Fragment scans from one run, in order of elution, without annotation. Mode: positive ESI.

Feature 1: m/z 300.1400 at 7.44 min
(168.051 25)|(240.087 48)|(240.973 37)|(242.168 22)|(254.312 999)|(255.134 69)|(258.145 20)|(264.218 65)|(282.181 297)|(283.287 175)|(291.258 27)

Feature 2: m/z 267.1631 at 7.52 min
(97.059 98)|(123.057 253)|(165.209 249)|(169.113 131)|(176.133 118)|(197.218 136)|(203.119 109)|(207.117 161)|(211.206 353)|(225.158 312)|(231.285 168)|(235.223 111)|(249.250 999)|(264.244 103)

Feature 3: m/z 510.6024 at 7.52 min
(133.084 56)|(134.091 45)|(150.086 30)|(162.111 89)|(163.117 482)|(164.123 322)|(191.090 388)|(191.112 23)|(192.096 999)|(192.117 24)|(193.102 346)|(209.123 27)|(210.129 733)|(211.134 31)

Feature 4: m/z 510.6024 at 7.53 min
(150.091 24)|(162.112 33)|(163.133 128)|(164.134 34)|(191.113 182)|(192.112 379)|(193.099 144)|(209.238 61)|(210.130 999)|(211.107 71)|(490.588 39)|(491.656 428)|(492.595 616)|(493.429 25)

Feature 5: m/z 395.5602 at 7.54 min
(94.080 51)|(95.063 999)|(96.099 94)

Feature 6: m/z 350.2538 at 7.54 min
(115.094 148)|(117.073 38)|(133.105 66)|(135.084 36)|(143.089 157)|(144.120 20)|(171.120 999)|(218.157 78)|(350.255 92)

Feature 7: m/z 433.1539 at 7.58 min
(147.168 20)|(159.055 32)|(215.177 111)|(223.033 112)|(244.948 107)|(271.160 85)|(279.076 321)|(321.004 326)|(335.131 514)|(377.076 999)

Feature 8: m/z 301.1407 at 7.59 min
(90.122 363)|(173.162 100)|(215.109 77)|(227.234 101)|(231.192 92)|(241.188 89)|(243.229 114)|(245.172 190)|(255.289 174)|(257.232 100)|(259.181 142)|(269.155 204)|(273.193 145)|(283.203 999)

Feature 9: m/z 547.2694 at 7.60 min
(457.406 72)|(462.166 66)|(470.396 48)|(487.124 113)|(488.465 53)|(489.172 83)|(490.335 54)|(491.234 352)|(502.838 69)|(511.263 67)|(528.432 94)|(529.325 999)|(530.303 785)|(538.214 48)

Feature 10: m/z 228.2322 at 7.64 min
(57.963 446)|(71.018 481)|(72.077 250)|(86.112 157)|(100.091 999)|(113.047 174)|(128.093 388)|(130.088 399)|(186.221 226)|(192.179 448)|(200.138 162)|(209.156 249)|(210.264 594)|(211.237 202)

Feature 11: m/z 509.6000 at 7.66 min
(133.084 89)|(134.090 32)|(150.085 28)|(162.111 300)|(163.117 606)|(164.123 210)|(190.084 100)|(191.090 838)|(191.111 30)|(192.096 999)|(193.102 252)|(209.123 458)|(210.129 511)|(321.029 73)

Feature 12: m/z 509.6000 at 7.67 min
(150.087 33)|(162.108 126)|(163.102 125)|(164.100 32)|(190.105 56)|(191.101 354)|(192.062 443)|(193.067 116)|(209.119 712)|(210.109 806)|(211.156 37)|(453.062 117)|(490.592 423)|(491.559 999)

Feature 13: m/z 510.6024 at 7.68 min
(133.084 42)|(134.091 38)|(162.111 81)|(163.117 440)|(164.123 402)|(165.127 133)|(191.090 392)|(192.096 999)|(193.101 725)|(194.106 155)|(210.129 618)|(211.133 490)|(492.590 33)|(493.577 37)

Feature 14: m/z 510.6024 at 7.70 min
(150.094 41)|(163.112 163)|(164.120 120)|(191.095 167)|(192.107 511)|(193.117 428)|(194.097 96)|(210.117 999)|(211.118 903)|(212.087 43)|(455.126 41)|(491.685 118)|(492.671 707)|(494.488 54)

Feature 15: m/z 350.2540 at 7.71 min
(115.094 151)|(117.073 38)|(133.105 66)|(135.084 36)|(143.089 154)|(144.121 22)|(171.120 999)|(218.158 77)|(350.255 99)

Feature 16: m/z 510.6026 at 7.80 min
(133.084 52)|(134.091 46)|(150.085 25)|(162.111 86)|(163.117 480)|(164.123 313)|(191.090 409)|(192.096 999)|(192.117 21)|(192.122 21)|(193.102 340)|(209.123 31)|(210.129 754)|(211.133 30)

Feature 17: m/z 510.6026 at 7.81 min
(162.122 36)|(163.125 140)|(164.109 31)|(191.084 173)|(192.087 375)|(193.084 156)|(209.178 66)|(210.105 999)|(211.087 70)|(464.564 343)|(490.689 51)|(491.591 418)|(492.581 613)|(493.423 38)

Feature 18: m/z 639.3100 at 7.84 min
(337.024 28)|(338.028 32)|(339.030 22)|(393.087 49)|(394.090 89)|(395.093 71)|(470.121 22)|(471.124 27)|(525.181 23)|(526.185 151)|(527.187 321)|(582.247 250)|(583.250 999)|(639.313 173)

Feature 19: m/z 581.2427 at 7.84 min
(147.118 76)|(189.165 25)|(239.048 78)|(295.111 41)|(337.025 407)|(338.028 49)|(393.088 570)|(394.091 91)|(469.120 224)|(470.123 52)|(525.183 895)|(526.186 254)|(581.245 999)

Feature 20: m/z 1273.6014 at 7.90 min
(337.023 40)|(393.087 109)|(469.109 48)|(525.181 318)|(581.243 999)|(637.305 248)|(686.219 20)

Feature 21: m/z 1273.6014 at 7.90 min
(469.119 22)|(525.172 130)|(581.238 378)|(637.278 999)|(638.010 26)

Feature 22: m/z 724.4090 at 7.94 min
(232.084 90)|(425.387 59)|(496.517 68)|(533.565 90)|(584.486 75)|(637.305 178)|(638.369 896)|(666.984 182)|(689.615 107)|(693.923 112)|(706.381 290)|(707.442 164)|(715.431 147)|(724.416 999)

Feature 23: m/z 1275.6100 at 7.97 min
(525.146 88)|(526.177 87)|(527.115 44)|(581.174 272)|(582.198 359)|(583.200 171)|(637.243 542)|(638.270 999)|(639.272 549)

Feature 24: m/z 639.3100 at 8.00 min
(337.024 28)|(338.028 27)|(339.029 28)|(393.087 42)|(394.090 90)|(395.092 75)|(470.120 22)|(471.123 30)|(526.185 141)|(527.187 315)|(582.247 240)|(583.250 999)|(639.313 149)

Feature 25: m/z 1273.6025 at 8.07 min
(150.853 43)|(180.979 51)|(271.057 44)|(377.943 36)|(393.086 104)|(400.880 38)|(525.190 192)|(525.967 35)|(573.774 39)|(581.244 999)|(637.309 224)|(977.557 43)|(1042.913 46)

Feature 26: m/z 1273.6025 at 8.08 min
(469.048 27)|(525.171 117)|(581.178 393)|(637.257 999)

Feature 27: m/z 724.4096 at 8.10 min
(103.904 180)|(129.092 218)|(232.110 999)|(279.068 188)|(309.903 200)|(328.929 218)|(384.302 252)|(470.538 181)|(532.583 380)|(533.591 926)|(556.517 215)|(668.590 199)

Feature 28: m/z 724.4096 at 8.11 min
(232.102 292)|(515.609 624)|(638.170 810)|(639.202 562)|(649.374 253)|(664.454 495)|(666.279 328)|(667.083 357)|(688.231 233)|(694.595 356)|(698.490 259)|(705.748 263)|(706.527 999)|(707.434 958)

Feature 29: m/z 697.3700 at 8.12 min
(489.706 40)|(612.660 47)|(624.676 31)|(625.856 263)|(626.509 206)|(637.282 999)|(638.366 130)|(639.441 35)|(652.806 29)|(659.319 120)|(660.356 45)|(679.499 68)|(680.417 46)|(689.160 151)

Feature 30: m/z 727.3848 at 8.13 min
(218.012 29)|(235.915 29)|(238.948 32)|(313.118 69)|(339.174 29)|(369.182 349)|(384.331 30)|(413.027 31)|(469.326 30)|(557.207 230)|(613.271 810)|(629.716 31)|(669.333 999)|(727.381 44)

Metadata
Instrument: LTQ Velos ETD
Run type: pooled QC
Method: LC-MS/MS lipidomics, positive mode
Study: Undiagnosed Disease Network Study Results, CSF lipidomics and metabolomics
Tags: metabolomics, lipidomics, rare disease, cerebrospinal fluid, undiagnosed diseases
